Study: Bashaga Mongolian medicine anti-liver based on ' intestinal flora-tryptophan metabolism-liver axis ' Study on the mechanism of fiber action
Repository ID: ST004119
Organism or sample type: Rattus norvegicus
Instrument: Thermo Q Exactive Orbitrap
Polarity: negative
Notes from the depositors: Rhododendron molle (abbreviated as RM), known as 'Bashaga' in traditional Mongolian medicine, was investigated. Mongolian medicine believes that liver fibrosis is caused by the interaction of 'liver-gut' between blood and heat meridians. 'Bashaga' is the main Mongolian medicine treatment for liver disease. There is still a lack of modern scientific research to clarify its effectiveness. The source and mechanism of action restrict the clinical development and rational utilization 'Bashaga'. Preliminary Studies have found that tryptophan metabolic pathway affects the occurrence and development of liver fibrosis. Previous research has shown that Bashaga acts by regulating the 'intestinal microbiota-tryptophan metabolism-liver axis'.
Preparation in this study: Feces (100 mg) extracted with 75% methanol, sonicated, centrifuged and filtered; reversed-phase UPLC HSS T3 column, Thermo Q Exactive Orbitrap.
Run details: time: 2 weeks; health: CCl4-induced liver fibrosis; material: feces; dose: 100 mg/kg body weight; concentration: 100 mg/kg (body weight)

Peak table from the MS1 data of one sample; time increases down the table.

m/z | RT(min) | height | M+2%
652.198 | 5.96 | 2.2e5 | -
568.297 | 5.96 | 1.9e5 | -
487.174 | 5.96 | 1.3e5 | -
562.302 | 5.96 | 1.3e5 | -
309.207 | 5.96 | 8.4e4 | -
386.291 | 5.96 | 7.5e4 | -
570.326 | 5.96 | 5.5e4 | -
474.247 | 5.99 | 3.4e5 | -
489.359 | 5.99 | 3.3e5 | -
584.284 | 5.99 | 2.6e5 | -
365.233 | 5.99 | 2.6e5 | -
188.894 | 5.99 | 2.4e5 | -
552.189 | 5.99 | 2.1e5 | -
645.236 | 5.99 | 1.8e5 | -
477.358 | 5.99 | 1.8e5 | -
361.163 | 5.99 | 1.8e5 | -
542.161 | 5.99 | 1.7e5 | -
475.344 | 5.99 | 1.1e5 | -
507.368 | 5.99 | 1.1e5 | -
401.200 | 5.99 | 1.1e5 | -
519.227 | 5.99 | 9.8e4 | -
458.299 | 5.99 | 7.9e4 | -
441.286 | 5.99 | 4.6e4 | -
177.091 | 5.99 | 2.3e4 | -
463.343 | 6.03 | 3.9e5 | -
569.180 | 6.03 | 3.1e5 | -
519.278 | 6.03 | 2.8e5 | -
513.343 | 6.03 | 2.3e5 | -
488.347 | 6.03 | 2.3e5 | -
279.160 | 6.03 | 1.6e5 | -
603.186 | 6.03 | 1.4e5 | -
220.146 | 6.03 | 1.4e5 | -
552.108 | 6.03 | 1.2e5 | -
535.363 | 6.03 | 1.2e5 | -
406.268 | 6.03 | 1.2e5 | -
578.182 | 6.03 | 1.1e5 | -
527.303 | 6.03 | 8.6e4 | -
451.216 | 6.03 | 8.5e4 | -
525.171 | 6.03 | 8.1e4 | -
462.331 | 6.03 | 7.3e4 | -
571.180 | 6.03 | 7.2e4 | -
335.223 | 6.03 | 6.9e4 | -
311.223 | 6.06 | 4.8e5 | -
550.111 | 6.06 | 1.4e5 | -
512.323 | 6.06 | 7.3e4 | -
306.816 | 6.06 | 6.3e4 | -
359.226 | 6.06 | 6.3e4 | -
570.364 | 6.06 | 6.0e4 | -
446.299 | 6.06 | 5.3e4 | -
462.321 | 6.10 | 2.1e5 | -
235.926 | 6.10 | 1.3e5 | -
525.288 | 6.10 | 1.2e5 | -
643.323 | 6.10 | 1.1e5 | -
779.400 | 6.10 | 6.1e4 | -
505.263 | 6.10 | 5.1e4 | -
353.233 | 6.10 | 3.5e4 | -
215.165 | 6.14 | 1.7e5 | -
665.237 | 6.14 | 1.3e5 | -
466.325 | 6.14 | 1.2e5 | -
638.219 | 6.14 | 1.1e5 | -
379.215 | 6.14 | 9.6e4 | -
631.256 | 6.14 | 5.5e4 | -
425.200 | 6.14 | 5.1e4 | -
465.297 | 6.17 | 1.2e5 | -
207.138 | 6.17 | 1.0e5 | -
419.292 | 6.17 | 9.3e4 | -
325.165 | 6.17 | 7.0e4 | -
383.242 | 6.17 | 5.7e4 | -
319.191 | 6.17 | 5.5e4 | -
387.185 | 6.17 | 5.3e4 | -
537.215 | 6.21 | 3.5e5 | -
212.884 | 6.21 | 3.2e5 | -
361.206 | 6.21 | 2.1e5 | -
277.181 | 6.21 | 2.1e5 | -
280.124 | 6.21 | 2.0e5 | -
476.263 | 6.21 | 1.6e5 | -
529.284 | 6.21 | 1.3e5 | -
166.891 | 6.21 | 1.3e5 | -
120.897 | 6.21 | 1.2e5 | -
489.214 | 6.21 | 8.6e4 | -
188.861 | 6.21 | 7.6e4 | -
421.226 | 6.21 | 6.9e4 | -
545.314 | 6.21 | 6.6e4 | -
539.268 | 6.21 | 4.6e4 | -
372.166 | 6.25 | 1.8e5 | -
377.201 | 6.25 | 8.4e4 | -
401.234 | 6.25 | 6.9e4 | -
281.176 | 6.25 | 6.6e4 | -
480.341 | 6.25 | 5.5e4 | -
571.330 | 6.25 | 5.4e4 | -
500.333 | 6.25 | 5.3e4 | -
357.265 | 6.25 | 4.7e4 | -
525.379 | 6.25 | 4.0e4 | -
653.237 | 6.28 | 3.5e5 | -
598.191 | 6.28 | 3.2e5 | 60
865.618 | 6.28 | 2.9e5 | -
626.218 | 6.28 | 2.6e5 | -
510.326 | 6.28 | 2.4e5 | -
351.184 | 6.28 | 2.0e5 | -
391.307 | 6.28 | 1.7e5 | -
497.294 | 6.28 | 1.6e5 | -
556.120 | 6.28 | 1.6e5 | -
634.168 | 6.28 | 1.4e5 | -
549.289 | 6.28 | 1.4e5 | -
544.177 | 6.28 | 1.3e5 | -
280.626 | 6.28 | 1.3e5 | -
841.618 | 6.28 | 1.2e5 | -
511.309 | 6.28 | 1.1e5 | -
514.339 | 6.28 | 1.0e5 | -
475.247 | 6.28 | 9.1e4 | -
558.364 | 6.28 | 8.7e4 | -
449.244 | 6.28 | 8.6e4 | -
537.379 | 6.28 | 7.6e4 | -
403.216 | 6.28 | 7.4e4 | -
637.139 | 6.28 | 7.4e4 | -
158.846 | 6.28 | 7.3e4 | -
533.348 | 6.28 | 6.3e4 | -
512.330 | 6.28 | 2.4e4 | -
534.192 | 6.32 | 4.2e5 | -
191.854 | 6.32 | 3.5e5 | -
552.127 | 6.32 | 3.1e5 | 78
516.150 | 6.32 | 2.5e5 | 56
837.495 | 6.32 | 2.4e5 | -
508.200 | 6.32 | 2.3e5 | -
521.242 | 6.32 | 1.9e5 | -
527.259 | 6.32 | 1.9e5 | -
573.252 | 6.32 | 1.8e5 | -
559.197 | 6.32 | 1.7e5 | -
492.234 | 6.32 | 1.6e5 | -
571.195 | 6.32 | 1.6e5 | -
509.224 | 6.32 | 1.4e5 | -
539.216 | 6.32 | 1.4e5 | -
532.213 | 6.32 | 1.3e5 | -
524.172 | 6.32 | 1.3e5 | -
468.272 | 6.32 | 1.1e5 | -
193.815 | 6.32 | 1.1e5 | -
540.307 | 6.32 | 9.8e4 | -
403.249 | 6.32 | 9.3e4 | -
544.250 | 6.32 | 8.8e4 | -
654.130 | 6.32 | 8.4e4 | -
573.196 | 6.32 | 7.7e4 | -
883.501 | 6.32 | 7.6e4 | -
190.858 | 6.32 | 7.4e4 | -
467.301 | 6.32 | 7.4e4 | -
543.169 | 6.32 | 6.1e4 | -
216.884 | 6.32 | 4.4e4 | -
551.267 | 6.32 | 3.9e4 | -
328.052 | 6.32 | 3.8e4 | -
501.322 | 6.35 | 4.9e5 | -
417.228 | 6.35 | 4.3e5 | -
287.223 | 6.35 | 3.4e5 | -
555.331 | 6.35 | 2.3e5 | -
391.162 | 6.35 | 1.5e5 | -
243.196 | 6.35 | 1.4e5 | -
563.268 | 6.35 | 1.4e5 | -
480.223 | 6.35 | 1.4e5 | -
464.276 | 6.35 | 1.3e5 | -
523.309 | 6.35 | 1.3e5 | -
137.023 | 6.35 | 1.1e5 | -
423.188 | 6.35 | 1.1e5 | -
211.133 | 6.35 | 8.6e4 | -
653.372 | 6.35 | 6.4e4 | -
455.316 | 6.39 | 3.2e5 | -
567.263 | 6.39 | 1.0e5 | -
253.144 | 6.39 | 7.8e4 | -
341.233 | 6.39 | 4.5e4 | -
461.327 | 6.42 | 4.7e5 | -
390.273 | 6.42 | 3.0e5 | -
665.237 | 6.42 | 2.3e5 | -
500.310 | 6.42 | 2.2e5 | -
570.305 | 6.42 | 2.1e5 | -
638.218 | 6.42 | 1.5e5 | -
471.344 | 6.42 | 1.4e5 | -
671.348 | 6.42 | 1.1e5 | -
507.278 | 6.42 | 8.4e4 | -
631.256 | 6.42 | 8.3e4 | -
487.173 | 6.42 | 7.6e4 | -
433.296 | 6.42 | 7.6e4 | -
531.298 | 6.42 | 6.4e4 | -
554.318 | 6.42 | 6.4e4 | -
445.257 | 6.42 | 6.4e4 | -
521.311 | 6.42 | 5.7e4 | -
470.323 | 6.42 | 5.4e4 | -
529.316 | 6.42 | 4.6e4 | -
155.896 | 6.42 | 4.4e4 | -
506.320 | 6.42 | 4.1e4 | -
262.858 | 6.42 | 3.7e4 | -
368.280 | 6.42 | 3.7e4 | -
407.328 | 6.46 | 4.1e5 | -
102.947 | 6.46 | 2.7e5 | -
537.289 | 6.46 | 2.6e5 | -
521.348 | 6.46 | 2.3e5 | -
437.240 | 6.46 | 2.2e5 | -
163.928 | 6.46 | 1.8e5 | -
639.447 | 6.46 | 1.4e5 | -
643.323 | 6.46 | 1.1e5 | -
333.207 | 6.46 | 8.9e4 | -
626.332 | 6.46 | 7.5e4 | -
436.247 | 6.46 | 7.3e4 | -
339.254 | 6.46 | 5.1e4 | -
538.346 | 6.46 | 4.9e4 | -
325.854 | 6.46 | 4.6e4 | -
587.319 | 6.46 | 4.0e4 | -
543.335 | 6.46 | 3.8e4 | -
493.262 | 6.46 | 3.4e4 | -
353.848 | 6.46 | 3.1e4 | -
184.901 | 6.50 | 5.4e4 | -
441.286 | 6.50 | 4.5e4 | -
543.299 | 6.50 | 3.8e4 | -
469.296 | 6.53 | 2.7e5 | -
389.201 | 6.53 | 2.4e5 | -
465.322 | 6.53 | 2.4e5 | -
283.191 | 6.53 | 1.7e5 | -
659.317 | 6.53 | 9.2e4 | -
373.205 | 6.53 | 6.0e4 | -
618.304 | 6.53 | 5.2e4 | -
498.262 | 6.53 | 5.1e4 | -
489.358 | 6.53 | 3.7e4 | -
453.231 | 6.57 | 4.2e5 | -
225.926 | 6.57 | 1.4e5 | -
417.301 | 6.57 | 9.2e4 | -
362.875 | 6.57 | 6.6e4 | -
562.315 | 6.57 | 6.6e4 | -
527.268 | 6.57 | 6.3e4 | -
511.363 | 6.57 | 5.8e4 | -
443.302 | 6.57 | 3.5e4 | -
377.234 | 6.57 | 2.8e4 | -
491.278 | 6.61 | 4.0e5 | -
475.343 | 6.61 | 3.0e5 | -
387.254 | 6.61 | 2.9e5 | -
209.948 | 6.61 | 2.0e5 | -
154.062 | 6.61 | 1.6e5 | -
433.259 | 6.61 | 1.6e5 | -
565.284 | 6.61 | 1.2e5 | -
249.113 | 6.61 | 1.0e5 | -
178.833 | 6.61 | 1.0e5 | -
221.842 | 6.61 | 9.4e4 | -
638.330 | 6.61 | 9.0e4 | -
395.210 | 6.61 | 8.0e4 | -
207.930 | 6.61 | 7.9e4 | -
249.848 | 6.61 | 7.9e4 | -
469.316 | 6.61 | 7.7e4 | -
363.218 | 6.61 | 7.3e4 | -
501.289 | 6.61 | 7.0e4 | -
196.906 | 6.61 | 6.9e4 | -
320.886 | 6.61 | 6.9e4 | -
259.816 | 6.61 | 6.5e4 | -
655.351 | 6.61 | 6.0e4 | -
531.332 | 6.61 | 5.5e4 | -
211.921 | 6.61 | 5.3e4 | -
251.846 | 6.61 | 5.0e4 | -
375.220 | 6.61 | 3.9e4 | -
488.310 | 6.61 | 3.7e4 | -
509.257 | 6.61 | 3.4e4 | -
445.296 | 6.64 | 3.6e5 | -
388.307 | 6.64 | 2.0e5 | -
219.845 | 6.64 | 1.4e5 | -
307.116 | 6.64 | 1.2e5 | -
223.170 | 6.64 | 5.2e4 | -
244.896 | 6.64 | 4.7e4 | -
215.868 | 6.64 | 4.2e4 | -
217.865 | 6.64 | 3.6e4 | -
350.236 | 6.64 | 3.2e4 | -
507.314 | 6.64 | 3.1e4 | -
459.312 | 6.68 | 2.9e5 | -
510.325 | 6.68 | 1.1e5 | -
269.122 | 6.68 | 9.1e4 | -
383.189 | 6.68 | 8.5e4 | -
417.264 | 6.68 | 7.1e4 | -
640.450 | 6.68 | 5.3e4 | -
637.431 | 6.68 | 4.7e4 | -
612.978 | 6.68 | 4.6e4 | -
393.265 | 6.68 | 4.5e4 | -
246.895 | 6.68 | 4.3e4 | -
158.977 | 6.68 | 4.2e4 | -
447.275 | 6.68 | 4.2e4 | -
419.244 | 6.68 | 4.2e4 | -
413.163 | 6.68 | 4.0e4 | -
541.374 | 6.68 | 3.2e4 | -
536.367 | 6.68 | 3.2e4 | -
232.858 | 6.68 | 3.1e4 | -
585.309 | 6.68 | 3.0e4 | -
123.007 | 6.68 | 3.0e4 | -
337.876 | 6.68 | 2.9e4 | -
127.014 | 6.68 | 2.8e4 | -
523.309 | 6.72 | 4.6e5 | -
433.332 | 6.72 | 3.9e5 | -
637.242 | 6.72 | 3.6e5 | -
621.400 | 6.72 | 3.3e5 | -
408.252 | 6.72 | 2.1e5 | -
483.312 | 6.72 | 1.9e5 | 52
915.670 | 6.72 | 1.9e5 | -
295.155 | 6.72 | 1.6e5 | -
639.244 | 6.72 | 1.5e5 | -
622.166 | 6.72 | 1.0e5 | -
766.182 | 6.72 | 9.4e4 | -
265.217 | 6.72 | 8.5e4 | -
783.171 | 6.72 | 8.2e4 | -
749.191 | 6.72 | 7.4e4 | -
381.226 | 6.72 | 6.3e4 | -
359.280 | 6.72 | 6.3e4 | -
111.019 | 6.72 | 4.4e4 | -
325.202 | 6.72 | 3.9e4 | -
533.347 | 6.72 | 3.1e4 | -
618.173 | 6.75 | 4.3e5 | 90
215.165 | 6.75 | 2.5e5 | -
623.325 | 6.75 | 1.8e5 | -
194.081 | 6.75 | 1.7e5 | -
405.231 | 6.75 | 1.4e5 | -
551.304 | 6.75 | 1.3e5 | -
587.289 | 6.75 | 1.0e5 | -
331.191 | 6.75 | 6.5e4 | -
523.272 | 6.75 | 5.4e4 | -
553.283 | 6.75 | 4.6e4 | -
467.285 | 6.75 | 3.8e4 | -
122.023 | 6.75 | 3.5e4 | -
403.248 | 6.79 | 3.8e5 | -
484.302 | 6.79 | 3.3e5 | -
345.210 | 6.79 | 1.5e5 | -
877.530 | 6.79 | 1.3e5 | -
309.207 | 6.79 | 1.3e5 | -
539.189 | 6.79 | 1.2e5 | -
241.216 | 6.79 | 1.0e5 | -
425.246 | 6.79 | 6.5e4 | -
549.288 | 6.79 | 6.4e4 | -
581.169 | 6.79 | 5.4e4 | -
443.280 | 6.79 | 4.7e4 | -
111.911 | 6.79 | 4.7e4 | -
209.066 | 6.79 | 4.3e4 | -
144.864 | 6.79 | 4.3e4 | -
498.321 | 6.79 | 2.6e4 | -
248.921 | 6.79 | 2.4e4 | -
450.262 | 6.82 | 4.5e5 | -
383.327 | 6.82 | 4.3e5 | -
847.607 | 6.82 | 4.1e5 | 26
557.256 | 6.82 | 3.8e5 | -
523.240 | 6.82 | 3.6e5 | -
435.275 | 6.82 | 3.6e5 | -
917.686 | 6.82 | 3.3e5 | -
610.223 | 6.82 | 1.7e5 | -
489.194 | 6.82 | 1.6e5 | -
582.196 | 6.82 | 1.4e5 | -
600.239 | 6.82 | 1.4e5 | -
937.653 | 6.82 | 1.4e5 | -
556.349 | 6.82 | 1.3e5 | -
602.253 | 6.82 | 1.1e5 | -
593.307 | 6.82 | 1.1e5 | -
478.362 | 6.82 | 9.9e4 | -
583.202 | 6.82 | 9.2e4 | -
555.331 | 6.82 | 9.1e4 | -
555.177 | 6.82 | 8.8e4 | -
377.210 | 6.82 | 8.1e4 | -
191.107 | 6.82 | 8.0e4 | -
451.306 | 6.82 | 7.9e4 | -
688.238 | 6.82 | 7.5e4 | -
467.301 | 6.82 | 7.5e4 | -
640.233 | 6.82 | 6.3e4 | -
307.191 | 6.82 | 6.1e4 | -
369.300 | 6.82 | 5.1e4 | -
623.166 | 6.82 | 3.2e4 | -
189.853 | 6.82 | 3.0e4 | -
641.462 | 6.86 | 4.9e5 | 11
266.103 | 6.86 | 4.2e5 | -
538.314 | 6.86 | 3.7e5 | -
584.320 | 6.86 | 2.8e5 | -
542.310 | 6.86 | 2.8e5 | -
620.251 | 6.86 | 1.9e5 | -
425.291 | 6.86 | 1.8e5 | -
671.249 | 6.86 | 1.3e5 | -
469.295 | 6.86 | 1.2e5 | -
181.071 | 6.86 | 9.4e4 | -
351.185 | 6.86 | 9.3e4 | -
539.299 | 6.86 | 9.0e4 | -
584.192 | 6.86 | 7.6e4 | -
555.304 | 6.86 | 7.1e4 | -
703.185 | 6.86 | 6.6e4 | -
159.886 | 6.86 | 4.9e4 | -
387.254 | 6.89 | 1.8e5 | -
533.257 | 6.89 | 1.1e5 | -
501.288 | 6.89 | 8.8e4 | -
527.302 | 6.89 | 6.6e4 | -
685.364 | 6.89 | 5.9e4 | -
112.998 | 6.89 | 4.3e4 | -
481.299 | 6.89 | 4.2e4 | -
705.228 | 6.89 | 3.5e4 | -
663.445 | 6.89 | 2.9e4 | -
445.296 | 6.93 | 4.3e5 | -
620.191 | 6.93 | 2.8e5 | 82
455.280 | 6.93 | 2.1e5 | -
584.213 | 6.93 | 2.0e5 | 73
433.332 | 6.93 | 1.9e5 | -
455.247 | 6.93 | 1.4e5 | -
467.247 | 6.93 | 9.3e4 | -
611.229 | 6.93 | 8.9e4 | -
760.387 | 6.93 | 8.9e4 | -
497.315 | 6.93 | 7.5e4 | -
423.311 | 6.93 | 7.3e4 | -
524.367 | 6.93 | 3.6e4 | -
257.819 | 6.97 | 1.6e5 | -
255.822 | 6.97 | 1.5e5 | -
